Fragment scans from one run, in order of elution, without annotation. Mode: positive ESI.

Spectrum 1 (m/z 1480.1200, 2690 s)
m/z 1421.0424|152,945.8167|78,943.7896|129,787.5596|97,776.5978|99,775.6995|164,774.6328|305,762.7295|390,761.7053|483,760.6865|824,748.6574|221,746.5952|193,734.6791|281,733.6454|216,732.6849|441,720.5866|999,719.6049|870,718.6132|408

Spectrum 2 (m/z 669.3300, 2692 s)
m/z 652.2811|999,340.0156|290,295.2697|793,277.2573|85

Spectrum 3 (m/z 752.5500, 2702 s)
m/z 734.6164|143,612.1602|54,611.5581|999,394.3018|78,393.3030|146,392.3091|149,391.2911|85,390.2882|223,389.3220|50,388.3201|68,366.2747|78,365.2717|150,364.2747|116,363.3102|66,361.2732|43

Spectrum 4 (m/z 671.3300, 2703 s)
m/z 654.3271|999,653.5841|266,597.3651|44,342.0347|215,341.1667|69,340.0804|126,297.2484|253,296.3115|265,295.2945|642,279.3145|58

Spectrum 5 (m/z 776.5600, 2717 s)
m/z 387.2867|126,186.0766|85,185.0761|222,184.0724|999

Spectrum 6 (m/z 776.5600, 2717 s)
m/z 758.6094|228,635.5864|89,591.5735|52,418.3280|232,416.2771|58,413.3264|101,390.2819|999,387.3060|368,364.2551|215,359.2803|50,185.0134|90,184.0161|343

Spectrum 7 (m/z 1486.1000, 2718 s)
m/z 985.0978|99,901.7078|135,892.8306|89,827.9260|106,796.8925|193,795.6315|153,794.6188|89,782.5808|369,770.6745|295,768.7767|999,766.7715|118,764.7887|99,744.6949|272,742.7412|147,718.7205|638,716.7281|121,692.7057|232,691.5817|80

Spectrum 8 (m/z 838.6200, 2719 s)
m/z 653.5851|348,186.0230|43,185.0199|194,184.0219|999

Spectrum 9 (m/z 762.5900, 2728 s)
m/z 378.2704|53,186.0433|112,185.0270|252,184.0343|999

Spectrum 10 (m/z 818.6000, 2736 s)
m/z 759.5717|136,758.5895|65,677.5896|329,633.6130|212,550.3539|105,183.9999|999

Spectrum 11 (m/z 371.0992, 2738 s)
m/z 355.0680|416,299.0599|72,285.0081|999,268.9769|76,266.9976|49,149.0440|65,91.0570|151

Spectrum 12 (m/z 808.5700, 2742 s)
m/z 749.5612|999,653.5885|104,625.5649|192,184.0244|799

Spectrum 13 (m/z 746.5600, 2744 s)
m/z 703.5110|44,605.5769|999,604.6142|142,603.5776|89,184.0238|482

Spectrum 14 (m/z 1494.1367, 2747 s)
m/z 1435.1244|64,944.7554|62,943.7155|75,917.7727|56,774.7136|141,762.6512|68,761.6954|225,760.6118|999,748.6354|141,734.6183|895,733.6394|163,732.5992|100

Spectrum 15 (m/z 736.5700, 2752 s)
m/z 186.0766|111,185.0760|254,184.0724|999

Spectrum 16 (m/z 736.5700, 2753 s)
m/z 378.2738|62,186.0190|143,185.0216|332,184.0298|999

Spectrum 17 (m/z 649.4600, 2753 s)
m/z 593.4016|236,592.4022|50,537.3389|999,536.3346|490,535.3277|57,481.2396|91,480.2709|50

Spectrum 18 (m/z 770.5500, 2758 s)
m/z 630.3349|41,629.5829|999,628.6545|192,627.6586|86,184.0577|151

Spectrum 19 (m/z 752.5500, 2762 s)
m/z 734.5947|216,611.5687|474,394.2927|80,393.3056|129,392.2875|112,391.2687|55,390.2797|999,389.3840|58,388.3176|41,366.2716|42,365.2704|86,364.2616|123,363.2936|291

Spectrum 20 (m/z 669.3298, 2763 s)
m/z 652.2319|999,613.4561|781,557.3825|73,340.0002|229,295.2542|768,277.2668|106

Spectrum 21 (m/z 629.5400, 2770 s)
m/z 345.2566|60,343.3046|542,342.2960|999,341.3037|700,271.1868|44,270.1996|56,269.1932|45,203.1328|40

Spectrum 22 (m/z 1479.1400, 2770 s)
m/z 1420.1882|107,944.7979|101,943.7247|60,902.7280|51,775.6930|174,774.7136|197,761.6393|999,760.6418|804,759.9777|58,746.5852|48,745.6510|153,744.6824|124,735.6594|119,734.6464|109,733.6364|153,732.6945|149,719.6060|998,718.6011|899

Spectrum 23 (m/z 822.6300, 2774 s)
m/z 763.5571|154,681.6046|123,639.5292|40,184.9713|61,183.9973|999

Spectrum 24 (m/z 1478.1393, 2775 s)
m/z 1419.1472|84,943.6821|98,901.6885|44,774.6293|160,760.6278|981,744.6332|157,734.5900|130,732.6108|149,718.6207|999

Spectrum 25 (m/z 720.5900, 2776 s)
m/z 579.5692|343,578.5677|44,186.0144|62,185.0138|141,184.0195|999

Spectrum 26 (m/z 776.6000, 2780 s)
m/z 758.5467|75,392.2684|61,390.2399|281,387.2660|102,185.9955|84,185.0030|257,183.9919|999

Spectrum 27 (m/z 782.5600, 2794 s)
m/z 723.5138|885,641.5645|59,628.2053|55,627.5537|999,599.5287|160,184.0092|526

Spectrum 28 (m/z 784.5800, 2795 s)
m/z 725.5650|164,724.5492|223,629.5812|217,184.0285|999

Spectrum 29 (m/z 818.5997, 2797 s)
m/z 774.5706|41,759.5898|236,677.5921|111,633.6013|166,550.3466|148,184.0088|999

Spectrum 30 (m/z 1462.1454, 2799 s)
m/z 1403.2996|56,927.7258|70,901.7051|71,758.6836|128,744.6726|999,732.6691|132,718.6284|904

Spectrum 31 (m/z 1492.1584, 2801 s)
m/z 1433.1825|107,957.6964|103,788.7279|148,774.6257|999,762.6900|51,760.6431|251,758.6068|57,748.6295|325,747.6892|162,746.6318|231,745.6299|105,744.6234|332,732.6008|341,718.6095|839

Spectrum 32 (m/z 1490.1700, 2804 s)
m/z 1431.1847|77,929.7247|72,928.7289|58,927.7141|50,772.6410|78,771.6783|71,770.6721|46,760.6466|144,759.6669|130,758.6467|145,746.6531|999,745.6523|691,744.6663|819,719.6295|50,718.6156|48

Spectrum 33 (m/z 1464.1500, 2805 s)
m/z 1405.2845|105,929.7981|64,901.7156|49,760.7312|143,759.7087|105,758.7563|69,746.6473|999,745.6558|637,744.6320|436,734.7063|45,733.7191|100,732.6424|120,720.6268|399,719.6306|609,718.6189|684

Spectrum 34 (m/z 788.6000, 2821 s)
m/z 603.6126|106,186.0263|59,185.0287|220,184.0594|999

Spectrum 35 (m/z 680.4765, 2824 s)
m/z 663.5533|225,662.5171|283,624.5497|999,623.4543|207,620.6223|42,568.4720|59,557.6143|92,331.2751|64,184.1250|79

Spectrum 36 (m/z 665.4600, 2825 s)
m/z 609.3936|132,553.3317|620,552.3282|240,497.2691|999,496.2661|714,495.2631|126,441.2066|141,440.2038|127

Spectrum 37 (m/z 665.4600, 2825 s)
m/z 610.1330|45,609.4261|999,608.5160|242,553.3687|135,552.3950|64

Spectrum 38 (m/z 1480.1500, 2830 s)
m/z 1421.1604|152,917.8328|63,775.6703|105,774.6211|170,762.6116|395,761.6168|592,760.6156|910,748.7000|127,747.6447|157,746.6230|676,745.6815|69,735.6359|94,734.6102|499,733.6714|114,732.6727|75,720.6332|999,719.6627|370,718.6100|299

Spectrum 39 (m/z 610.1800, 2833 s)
m/z 497.2696|130,496.2664|53,441.2069|120,440.2032|86,418.9928|150,400.9824|184,355.0678|581,344.9742|147,299.0600|373,285.0081|999,281.0496|224,268.9770|74,239.0936|212,225.0416|53,221.0830|444,167.0546|108,149.0440|323,91.0570|157

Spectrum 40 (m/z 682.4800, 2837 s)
m/z 673.7089|167,665.6128|591,664.7047|248,626.4172|296,625.4229|81,559.3659|62,558.6077|366,557.4250|119,536.4715|525,520.4941|260,504.5401|202,502.5862|999,498.4097|57,345.2833|303,341.3629|66,333.3490|85,270.2282|58,264.3209|620

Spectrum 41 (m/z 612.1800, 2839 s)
m/z 420.9914|127,402.9806|156,357.0659|999,356.0688|401,355.0685|655,301.0578|195,300.0616|108,299.0605|245,287.0054|409,286.0084|219,285.0083|522,281.0500|157,239.0939|215,223.0796|140,222.0840|97,221.0834|389,149.0442|299,91.0571|125

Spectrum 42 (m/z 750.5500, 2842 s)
m/z 732.5427|330,609.6810|124,392.3018|421,390.2906|639,387.3143|468,365.3739|40,364.2800|999,361.2518|173,359.3115|118,186.0302|70,185.0520|100,184.0297|235

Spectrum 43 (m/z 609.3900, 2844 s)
m/z 553.3321|168,497.2693|999,496.2669|460,495.2640|47,441.2073|312,440.2044|255,439.2002|53

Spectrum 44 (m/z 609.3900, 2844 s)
m/z 553.9808|43,553.3624|999,552.4048|246,497.3091|88,496.3061|47,355.0779|451

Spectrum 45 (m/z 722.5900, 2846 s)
m/z 186.0767|117,185.0761|256,184.0724|999

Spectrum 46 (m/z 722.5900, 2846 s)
m/z 663.4821|391,364.2699|54,186.0224|128,185.0076|334,184.0253|999

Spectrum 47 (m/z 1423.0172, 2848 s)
m/z 1066.3914|99,903.7843|913,901.7863|375,850.7227|187,745.7490|305,744.7725|147,734.6561|148,733.7595|94,732.5568|267,720.7388|999,719.8759|187,718.5561|605,717.7803|169,705.7026|445,704.6806|411,703.6721|502,678.5724|128,478.5251|90

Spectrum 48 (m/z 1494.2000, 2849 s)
m/z 1435.1945|75,931.7286|65,930.7552|63,774.6531|139,773.6837|53,762.6620|119,761.6580|173,760.6162|197,748.6514|633,747.6689|999,746.6763|631,734.6384|117,721.6934|52,720.6555|155

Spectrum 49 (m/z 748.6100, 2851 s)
m/z 385.2903|50,364.2499|123,186.0390|109,185.0217|288,184.0274|999

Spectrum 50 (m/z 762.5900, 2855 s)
m/z 186.0402|104,185.0058|267,184.0211|999

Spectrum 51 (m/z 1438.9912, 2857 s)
m/z 1380.1982|76,904.6810|60,903.7535|56,902.7642|91,901.7280|70,747.7020|105,746.5693|105,735.6660|132,734.6821|106,733.6713|141,732.7102|62,721.6459|934,720.6117|999,719.6053|626,718.5936|575,693.5298|50,692.6305|99

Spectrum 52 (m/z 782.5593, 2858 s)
m/z 723.5129|903,641.5787|380,627.5708|999,599.5298|168,184.0056|837

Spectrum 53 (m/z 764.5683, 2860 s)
m/z 746.6241|232,663.4438|126,623.5153|476,579.5620|103,406.3629|82,404.2944|119,392.3310|212,387.2406|458,378.2518|999,373.2958|62,186.0050|104,184.9837|140,184.0054|364

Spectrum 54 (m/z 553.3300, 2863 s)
m/z 553.3320|43,497.2694|999,496.2668|236,441.2071|865,440.2043|437,439.2006|60,385.1449|266,384.1422|218,383.1379|55,328.0798|53

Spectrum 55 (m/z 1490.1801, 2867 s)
m/z 1431.2766|69,929.7880|42,927.6848|87,772.6572|171,770.6586|83,760.6844|129,758.6283|148,746.6494|999,745.7012|53,744.6212|662,720.6434|92,718.6830|87

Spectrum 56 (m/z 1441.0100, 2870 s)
m/z 1382.2184|54,904.7657|52,903.7561|69,735.7255|186,734.6261|103,721.6442|999,720.6350|916

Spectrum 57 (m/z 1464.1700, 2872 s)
m/z 1405.1924|63,901.7041|60,760.7552|106,758.6698|49,746.6201|999,744.6927|300,732.7181|123,720.6224|430,718.6000|580

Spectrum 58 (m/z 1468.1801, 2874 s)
m/z 1409.2374|98,931.6854|75,930.7539|53,905.7385|52,904.6760|63,762.6982|99,761.8098|153,760.7779|77,748.6281|581,747.6406|999,746.6525|499,736.7251|61,735.6240|145,734.6962|118,722.6425|470,721.6180|909,720.6063|548

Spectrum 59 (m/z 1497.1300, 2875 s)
m/z 1438.2976|200,931.9667|177,794.6893|156,790.7397|236,776.6881|588,775.7413|352,774.7687|362,763.7645|209,762.7971|839,751.7449|185,750.7490|630,749.7081|999,748.7913|959,747.7518|926,746.8768|475,722.6639|338,721.6660|469,720.7321|168

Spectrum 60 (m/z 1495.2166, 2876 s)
m/z 1437.2195|122,776.7421|189,775.6878|195,774.7795|152,763.6499|104,762.6238|288,761.7268|304,760.7401|122,750.7391|286,749.7617|673,748.6439|999,747.7443|669,746.8220|244,735.7540|128,734.7635|124,722.6736|160,721.6885|230,720.6871|115

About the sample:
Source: Homo sapiens
Instrument: LTQ Orbitrap Velos
Preparation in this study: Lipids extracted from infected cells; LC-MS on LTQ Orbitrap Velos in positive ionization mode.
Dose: MOI 5
Strain: 2B4
Material: cells
Method: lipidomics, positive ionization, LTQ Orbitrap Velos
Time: 0 h post-infection
Treatment: icSARS-CoV infection
Dataset: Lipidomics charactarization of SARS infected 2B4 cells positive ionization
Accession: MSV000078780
